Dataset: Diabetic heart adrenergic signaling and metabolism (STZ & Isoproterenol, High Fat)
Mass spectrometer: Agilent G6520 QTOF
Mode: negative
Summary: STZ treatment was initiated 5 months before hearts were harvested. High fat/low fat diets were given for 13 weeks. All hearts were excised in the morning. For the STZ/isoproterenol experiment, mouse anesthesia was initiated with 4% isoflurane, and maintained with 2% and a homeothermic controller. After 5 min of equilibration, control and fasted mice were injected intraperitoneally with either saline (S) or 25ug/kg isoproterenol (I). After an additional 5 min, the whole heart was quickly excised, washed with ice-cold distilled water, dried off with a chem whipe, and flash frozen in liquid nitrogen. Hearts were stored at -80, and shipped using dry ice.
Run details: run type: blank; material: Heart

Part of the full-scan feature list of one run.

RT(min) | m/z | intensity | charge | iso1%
8.92 | 846.662 | 6.0e2 | - | -
8.93 | 230.987 | 7.7e2 | - | -
8.93 | 573.497 | 6.7e2 | - | -
8.93 | 174.058 | 5.8e2 | - | -
8.93 | 280.988 | 5.6e2 | - | -
8.95 | 325.029 | 9.5e2 | - | -
8.95 | 256.236 | 7.5e2 | - | -
8.95 | 406.157 | 7.0e2 | - | -
8.95 | 367.244 | 6.4e2 | - | -
8.97 | 281.248 | 6.5e2 | - | -
8.98 | 177.043 | 8.0e2 | - | -
8.98 | 693.973 | 5.3e2 | - | -
9.00 | 603.958 | 7.4e2 | - | -
9.00 | 180.991 | 6.6e2 | - | -
9.02 | 246.898 | 8.4e2 | - | -
9.02 | 249.038 | 7.8e2 | - | -
9.03 | 180.994 | 6.3e2 | - | -
9.03 | 265.029 | 6.2e2 | - | -
9.05 | 136.935 | 9.3e2 | - | -
9.08 | 691.975 | 7.4e2 | - | -
9.10 | 392.289 | 8.4e2 | - | -
9.10 | 234.999 | 6.8e2 | - | -
9.12 | 208.074 | 8.1e2 | - | -
9.12 | 280.984 | 5.9e2 | - | -
9.13 | 136.936 | 7.7e2 | - | -
9.13 | 150.886 | 6.7e2 | - | -
9.13 | 120.040 | 6.0e2 | - | -
9.15 | 637.208 | 6.9e2 | - | -
9.15 | 130.087 | 6.7e2 | - | -
9.15 | 430.974 | 6.2e2 | - | -
9.15 | 444.135 | 5.8e2 | - | -
9.15 | 199.804 | 5.4e2 | - | -
9.21 | 158.083 | 1.1e3 | - | -
9.21 | 208.071 | 8.9e2 | - | -
9.21 | 275.107 | 8.4e2 | - | -
9.21 | 406.162 | 8.0e2 | - | -
9.21 | 171.138 | 5.8e2 | - | -
9.23 | 193.054 | 5.6e2 | - | -
9.25 | 177.040 | 7.1e2 | - | -
9.26 | 174.061 | 6.7e2 | - | -
9.28 | 227.202 | 6.2e2 | - | -
9.31 | 256.850 | 1.1e3 | - | -
9.33 | 198.957 | 8.8e2 | - | -
9.33 | 406.158 | 8.2e2 | - | -
9.33 | 392.293 | 7.1e2 | - | -
9.35 | 286.895 | 7.4e2 | - | -
9.40 | 284.271 | 6.5e2 | - | -
9.40 | 274.057 | 5.5e2 | - | -
9.41 | 271.099 | 8.9e2 | - | -
9.41 | 157.122 | 6.3e2 | - | -
9.41 | 380.975 | 6.2e2 | - | -
9.46 | 211.078 | 1.1e3 | - | -
9.46 | 603.960 | 7.9e2 | - | -
9.46 | 136.933 | 7.3e2 | - | -
9.48 | 177.041 | 6.7e2 | - | -
9.48 | 274.053 | 6.0e2 | - | -
9.48 | 249.039 | 5.9e2 | - | -
9.50 | 240.881 | 8.2e2 | - | -
9.51 | 260.846 | 6.1e2 | - | -
9.53 | 204.913 | 7.8e2 | - | -
9.53 | 345.086 | 5.7e2 | - | -
9.55 | 286.893 | 9.3e2 | - | -
9.55 | 230.986 | 5.7e2 | - | -
9.55 | 162.840 | 5.6e2 | - | -
9.55 | 330.977 | 5.4e2 | - | -
9.56 | 362.820 | 6.3e2 | - | -
9.60 | 331.271 | 9.8e2 | - | -
9.60 | 98.953 | 8.6e2 | - | -
9.60 | 262.873 | 7.8e2 | - | -
9.61 | 238.886 | 1.3e3 | - | -
9.61 | 200.890 | 1.3e3 | - | -
9.63 | 156.957 | 7.9e2 | - | -
9.63 | 152.939 | 7.3e2 | - | -
9.65 | 138.942 | 7.9e2 | - | -
9.65 | 134.973 | 7.2e2 | - | -
9.68 | 146.028 | 6.8e2 | - | -
9.68 | 230.917 | 5.4e2 | - | -
9.70 | 248.895 | 9.7e2 | - | -
9.71 | 289.065 | 7.6e2 | - | -
9.73 | 306.852 | 8.0e2 | - | -
9.73 | 275.105 | 7.6e2 | - | -
9.73 | 392.294 | 6.0e2 | - | -
9.75 | 198.959 | 9.3e2 | - | -
9.75 | 182.924 | 7.7e2 | - | -
9.75 | 352.863 | 6.8e2 | - | -
9.76 | 228.933 | 1.3e3 | - | -
9.76 | 227.201 | 6.2e2 | - | -
9.76 | 1015.991 | 5.8e2 | - | -
9.81 | 304.858 | 1.3e3 | - | -
9.81 | 828.991 | 8.3e2 | - | -
9.84 | 286.892 | 1.1e3 | - | -
9.84 | 211.080 | 9.0e2 | - | -
9.84 | 306.856 | 7.7e2 | - | -
9.86 | 164.976 | 7.3e2 | - | -
9.86 | 364.816 | 5.7e2 | - | -
9.88 | 176.983 | 1.3e3 | - | -
9.88 | 164.979 | 7.2e2 | - | -
9.89 | 240.883 | 1.1e3 | - | -
9.89 | 204.913 | 9.2e2 | - | -
9.89 | 352.861 | 6.4e2 | - | -
9.89 | 344.852 | 5.8e2 | - | -
9.91 | 1010.005 | 6.7e2 | - | -
9.91 | 330.980 | 6.6e2 | - | -
9.91 | 162.963 | 6.6e2 | - | -
9.91 | 637.209 | 6.4e2 | - | -
9.91 | 392.287 | 5.6e2 | - | -
9.93 | 286.896 | 1.0e3 | - | -
9.93 | 306.852 | 9.1e2 | - | -
9.93 | 140.933 | 6.9e2 | - | -
9.93 | 406.157 | 6.7e2 | - | -
9.93 | 174.059 | 5.6e2 | - | -
9.94 | 156.957 | 6.9e2 | - | -
9.96 | 200.890 | 1.3e3 | - | -
9.96 | 233.042 | 1.0e3 | - | -
9.98 | 233.002 | 1.1e3 | - | -
9.98 | 162.959 | 6.4e2 | - | -
9.98 | 465.137 | 5.9e2 | - | -
9.99 | 711.934 | 5.9e2 | - | -
9.99 | 316.805 | 5.4e2 | - | -
10.01 | 362.815 | 5.8e2 | - | -
10.03 | 116.929 | 6.4e2 | - | -
10.03 | 260.845 | 6.4e2 | - | -
10.04 | 227.202 | 7.8e2 | - | -
10.06 | 296.844 | 5.6e2 | - | -
10.06 | 314.812 | 5.3e2 | - | -
10.08 | 157.123 | 6.6e2 | - | -
10.09 | 199.804 | 7.8e2 | - | -
10.09 | 152.939 | 7.5e2 | - | -
10.11 | 248.838 | 6.8e2 | - | -
10.11 | 284.267 | 5.3e2 | - | -
10.13 | 136.935 | 8.5e2 | - | -
10.13 | 380.976 | 5.4e2 | - | -
10.16 | 154.881 | 7.0e2 | - | -
10.18 | 195.811 | 1.3e3 | - | -
10.18 | 288.909 | 9.5e2 | - | -
10.18 | 115.040 | 8.0e2 | - | -
10.18 | 135.895 | 7.6e2 | - | -
10.19 | 250.836 | 8.3e2 | - | -
10.19 | 196.904 | 6.2e2 | - | -
10.21 | 257.925 | 1.2e3 | - | -
10.21 | 367.243 | 8.6e2 | - | -
10.21 | 227.200 | 6.2e2 | - | -
10.23 | 259.922 | 1.1e3 | - | -
10.23 | 991.953 | 9.7e2 | - | -
10.23 | 233.925 | 8.7e2 | - | -
10.23 | 132.914 | 6.7e2 | - | -
10.23 | 311.911 | 5.5e2 | - | -
10.24 | 336.897 | 1.3e3 | - | -
10.24 | 314.906 | 1.2e3 | - | -
10.24 | 198.955 | 1.1e3 | - | -
10.24 | 249.039 | 1.0e3 | - | -
10.24 | 234.923 | 8.1e2 | - | -
10.24 | 214.915 | 6.7e2 | - | -
10.24 | 210.841 | 5.6e2 | - | -
10.26 | 162.839 | 1.2e3 | - | -
10.26 | 345.094 | 8.1e2 | - | -
10.26 | 332.917 | 7.0e2 | - | -
10.26 | 260.917 | 6.6e2 | - | -
10.26 | 276.932 | 6.0e2 | - | -
10.26 | 328.755 | 5.3e2 | - | -
10.28 | 325.028 | 1.2e3 | - | -
10.29 | 209.933 | 6.5e2 | - | -
10.31 | 345.086 | 8.7e2 | - | -
10.34 | 316.807 | 5.4e2 | - | -
10.36 | 271.102 | 6.9e2 | - | -
10.36 | 306.856 | 5.4e2 | - | -
10.38 | 182.922 | 8.4e2 | - | -
10.41 | 233.045 | 8.2e2 | - | -
10.43 | 228.931 | 9.6e2 | - | -
10.43 | 603.961 | 7.2e2 | - | -
10.43 | 693.974 | 5.9e2 | - | -
10.43 | 262.873 | 5.8e2 | - | -
10.44 | 240.882 | 9.1e2 | - | -
10.44 | 181.001 | 7.1e2 | - | -
10.46 | 391.287 | 1.2e3 | - | -
10.46 | 248.894 | 7.7e2 | - | -
10.47 | 444.133 | 6.3e2 | - | -
10.49 | 289.062 | 6.5e2 | - | -
10.51 | 304.858 | 1.1e3 | - | -
10.51 | 275.108 | 8.7e2 | - | -
10.51 | 306.853 | 6.6e2 | - | -
10.51 | 234.999 | 5.5e2 | - | -
10.52 | 176.045 | 1.2e3 | - | -
10.52 | 162.960 | 7.6e2 | - | -
10.54 | 138.941 | 1.0e3 | - | -
10.54 | 180.995 | 6.5e2 | - | -
10.56 | 392.286 | 5.6e2 | - | -
10.57 | 200.889 | 1.2e3 | - | -
10.57 | 182.922 | 6.5e2 | - | -
10.57 | 263.004 | 5.3e2 | - | -
10.59 | 164.979 | 7.5e2 | - | -
10.59 | 465.125 | 6.3e2 | - | -
10.61 | 197.810 | 1.2e3 | - | -
10.61 | 233.002 | 1.1e3 | - | -
10.61 | 271.098 | 5.9e2 | - | -
10.62 | 238.886 | 1.2e3 | - | -
10.62 | 204.913 | 9.1e2 | - | -
10.62 | 711.935 | 5.9e2 | - | -
10.64 | 289.065 | 8.3e2 | - | -
10.66 | 137.035 | 1.1e3 | - | -
10.67 | 233.000 | 9.2e2 | - | -
10.67 | 233.044 | 8.2e2 | - | -
10.69 | 391.285 | 1.3e3 | - | -
10.69 | 150.887 | 6.7e2 | - | -
10.71 | 603.960 | 9.1e2 | - | -
10.72 | 120.039 | 7.6e2 | - | -
10.72 | 294.901 | 5.8e2 | - | -
10.74 | 274.055 | 9.1e2 | - | -
10.76 | 180.997 | 5.4e2 | - | -
10.76 | 174.956 | 5.3e2 | - | -
10.77 | 174.059 | 6.4e2 | - | -
10.79 | 198.959 | 7.1e2 | - | -
10.79 | 174.952 | 5.8e2 | - | -
10.81 | 636.211 | 6.5e2 | - | -
10.81 | 263.008 | 6.2e2 | - | -
10.82 | 271.103 | 6.0e2 | - | -
10.87 | 444.136 | 7.3e2 | - | -
10.87 | 327.025 | 6.6e2 | - | -
10.87 | 199.803 | 6.3e2 | - | -
10.87 | 118.970 | 5.4e2 | - | -
10.89 | 286.904 | 9.7e2 | - | -
10.91 | 249.037 | 1.1e3 | - | -
10.91 | 256.854 | 9.8e2 | - | -
10.92 | 246.898 | 1.2e3 | - | -
10.92 | 289.061 | 7.1e2 | - | -
10.92 | 210.929 | 5.8e2 | - | -
10.97 | 177.041 | 5.4e2 | - | -
10.97 | 519.109 | 5.3e2 | - | -
10.99 | 258.846 | 8.4e2 | - | -
11.02 | 180.930 | 9.8e2 | - | -
11.02 | 233.000 | 8.7e2 | - | -
11.02 | 208.069 | 5.5e2 | - | -
11.07 | 258.848 | 7.2e2 | - | -
11.07 | 210.932 | 5.4e2 | - | -
11.09 | 146.028 | 5.4e2 | - | -
11.10 | 200.889 | 1.1e3 | - | -
11.12 | 271.098 | 5.5e2 | - | -
11.14 | 210.929 | 6.3e2 | - | -
11.15 | 938.993 | 8.2e2 | - | -
11.17 | 93.035 | 6.0e2 | - | -
11.17 | 208.073 | 5.6e2 | - | -
11.19 | 286.907 | 9.4e2 | - | -
11.20 | 444.142 | 5.9e2 | - | -
11.20 | 164.976 | 5.7e2 | - | -
11.25 | 345.091 | 9.5e2 | - | -
11.27 | 276.049 | 5.9e2 | - | -
11.27 | 487.286 | 5.9e2 | - | -
11.32 | 233.002 | 7.1e2 | - | -
11.34 | 367.240 | 5.7e2 | - | -
11.35 | 405.157 | 1.3e3 | - | -
11.35 | 198.958 | 7.9e2 | - | -
11.35 | 329.093 | 6.2e2 | - | -
11.35 | 256.240 | 5.9e2 | - | -
11.37 | 211.080 | 8.0e2 | - | -
11.37 | 636.212 | 7.8e2 | - | -
11.37 | 275.107 | 6.5e2 | - | -
11.37 | 146.030 | 5.4e2 | - | -
11.40 | 271.104 | 6.5e2 | - | -
11.42 | 1015.990 | 5.6e2 | - | -
11.44 | 331.105 | 5.4e2 | - | -
11.47 | 198.954 | 8.1e2 | - | -
11.49 | 327.024 | 6.0e2 | - | -
11.49 | 233.048 | 5.6e2 | - | -
11.59 | 487.282 | 9.4e2 | - | -
11.59 | 138.942 | 7.8e2 | - | -
11.60 | 199.805 | 8.7e2 | - | -
11.62 | 461.281 | 5.8e2 | - | -
11.64 | 367.243 | 7.6e2 | - | -
11.64 | 233.922 | 6.1e2 | - | -
11.65 | 331.266 | 7.7e2 | - | -
11.67 | 275.106 | 6.7e2 | - | -
11.69 | 519.108 | 7.9e2 | - | -
11.69 | 196.901 | 7.4e2 | - | -
11.69 | 234.922 | 7.0e2 | - | -
11.70 | 211.079 | 7.3e2 | - | -
11.70 | 233.045 | 6.1e2 | - | -
11.72 | 232.998 | 7.9e2 | - | -
11.73 | 136.933 | 1.0e3 | - | -
11.73 | 388.130 | 6.8e2 | - | -
11.73 | 447.271 | 6.0e2 | - | -
11.78 | 487.280 | 9.8e2 | - | -
11.78 | 327.028 | 9.4e2 | - | -
11.80 | 421.227 | 7.0e2 | - | -
11.80 | 116.928 | 6.6e2 | - | -
11.80 | 461.276 | 6.4e2 | - | -
11.82 | 1010.004 | 7.0e2 | - | -
11.82 | 288.068 | 7.0e2 | - | -
11.82 | 192.069 | 6.5e2 | - | -
11.83 | 637.208 | 9.1e2 | 1 | 47
11.85 | 489.278 | 5.8e2 | - | -
11.87 | 160.842 | 1.4e3 | - | -
11.87 | 388.134 | 6.4e2 | - | -
11.88 | 416.268 | 5.6e2 | - | -
11.90 | 258.924 | 8.9e2 | - | -
11.90 | 132.868 | 5.9e2 | - | -
11.90 | 711.935 | 5.9e2 | - | -
11.92 | 938.996 | 8.5e2 | - | -
11.93 | 391.286 | 8.6e2 | - | -
11.95 | 232.996 | 6.5e2 | - | -
11.97 | 276.048 | 8.6e2 | - | -
11.97 | 367.244 | 6.0e2 | - | -
11.97 | 98.952 | 5.9e2 | - | -
11.97 | 146.028 | 5.8e2 | - | -
11.98 | 258.921 | 1.2e3 | - | -
11.98 | 515.273 | 6.3e2 | - | -
12.00 | 174.059 | 8.1e2 | - | -
12.00 | 444.136 | 7.3e2 | - | -
12.00 | 339.035 | 6.7e2 | - | -
12.00 | 407.276 | 5.6e2 | - | -
12.00 | 693.971 | 5.5e2 | - | -
12.02 | 199.805 | 8.4e2 | - | -
12.03 | 249.038 | 1.2e3 | - | -
12.03 | 198.953 | 7.5e2 | - | -
12.03 | 263.005 | 6.8e2 | - | -
12.05 | 1122.019 | 9.5e2 | - | -
12.05 | 196.903 | 8.0e2 | - | -
12.05 | 272.885 | 5.6e2 | - | -
12.07 | 388.135 | 6.1e2 | - | -
12.07 | 130.087 | 5.7e2 | - | -
12.08 | 173.957 | 6.1e2 | - | -
12.12 | 249.036 | 1.0e3 | - | -
12.12 | 276.051 | 8.5e2 | - | -
12.12 | 461.270 | 7.6e2 | - | -
12.12 | 711.941 | 6.7e2 | - | -
12.12 | 501.260 | 5.5e2 | - | -
12.13 | 503.275 | 5.7e2 | - | -
12.15 | 421.228 | 8.0e2 | - | -
12.15 | 447.275 | 5.4e2 | - | -
12.17 | 275.105 | 7.1e2 | - | -
12.20 | 489.285 | 6.9e2 | - | -
12.20 | 285.097 | 5.9e2 | - | -
12.20 | 329.090 | 5.7e2 | - | -
12.20 | 177.038 | 5.6e2 | - | -
12.22 | 120.039 | 9.1e2 | - | -
12.22 | 519.116 | 7.1e2 | - | -
12.23 | 407.282 | 6.5e2 | - | -
12.23 | 281.250 | 5.6e2 | - | -
12.25 | 347.090 | 8.2e2 | - | -
12.25 | 389.118 | 5.5e2 | - | -
12.27 | 249.038 | 1.2e3 | - | -
12.27 | 447.268 | 7.0e2 | - | -
12.27 | 204.913 | 5.4e2 | - | -
12.27 | 486.247 | 5.4e2 | - | -
12.28 | 258.922 | 1.3e3 | - | -
12.28 | 470.256 | 8.3e2 | - | -
12.28 | 174.955 | 7.1e2 | - | -
12.28 | 967.002 | 5.4e2 | - | -
12.28 | 268.901 | 5.3e2 | - | -
12.30 | 195.811 | 1.3e3 | - | -
12.30 | 195.906 | 6.9e2 | - | -
12.30 | 271.098 | 5.6e2 | - | -
12.30 | 292.893 | 5.6e2 | - | -
12.30 | 255.825 | 5.3e2 | - | -
12.32 | 136.892 | 1.3e3 | - | -
12.32 | 116.929 | 6.6e2 | - | -
12.32 | 367.246 | 6.1e2 | - | -
12.33 | 487.285 | 9.8e2 | - | -
12.37 | 329.093 | 5.9e2 | - | -
12.38 | 134.971 | 5.6e2 | - | -
12.40 | 503.275 | 6.5e2 | - | -
12.41 | 327.026 | 1.1e3 | - | -
12.41 | 487.279 | 1.0e3 | - | -
12.45 | 635.206 | 1.2e3 | - | -
12.45 | 176.897 | 7.3e2 | - | -
12.46 | 276.052 | 7.0e2 | - | -
12.48 | 263.006 | 7.6e2 | - | -
12.48 | 501.267 | 6.2e2 | - | -
12.48 | 285.098 | 5.8e2 | - | -
12.50 | 272.882 | 7.7e2 | - | -
12.50 | 515.280 | 6.1e2 | - | -
12.53 | 486.248 | 5.6e2 | - | -
12.56 | 442.136 | 1.1e3 | - | -
12.56 | 391.287 | 7.0e2 | - | -
12.58 | 214.915 | 6.8e2 | - | -
12.65 | 234.923 | 1.2e3 | - | -
12.65 | 168.837 | 7.8e2 | - | -
12.66 | 489.276 | 8.2e2 | - | -
12.66 | 473.283 | 6.3e2 | - | -
12.68 | 527.276 | 5.8e2 | - | -
12.68 | 156.948 | 5.4e2 | - | -
12.71 | 501.269 | 6.2e2 | - | -
12.73 | 519.113 | 7.2e2 | - | -
12.75 | 331.266 | 5.7e2 | - | -
12.76 | 407.279 | 7.2e2 | - | -
12.76 | 447.270 | 7.1e2 | - | -
12.76 | 515.280 | 7.0e2 | - | -
12.76 | 276.050 | 6.6e2 | - | -
12.76 | 388.131 | 5.7e2 | - | -
12.78 | 208.068 | 5.6e2 | - | -
12.80 | 473.275 | 5.7e2 | - | -
12.83 | 472.248 | 7.1e2 | - | -
12.85 | 503.268 | 6.8e2 | - | -
12.85 | 285.100 | 6.7e2 | - | -
12.85 | 287.913 | 6.0e2 | - | -
12.86 | 268.900 | 5.6e2 | - | -
12.88 | 635.211 | 7.7e2 | 1 | 63
12.88 | 447.277 | 7.3e2 | - | -
12.88 | 310.899 | 6.1e2 | - | -
12.88 | 519.108 | 6.0e2 | - | -
12.91 | 501.265 | 7.3e2 | - | -
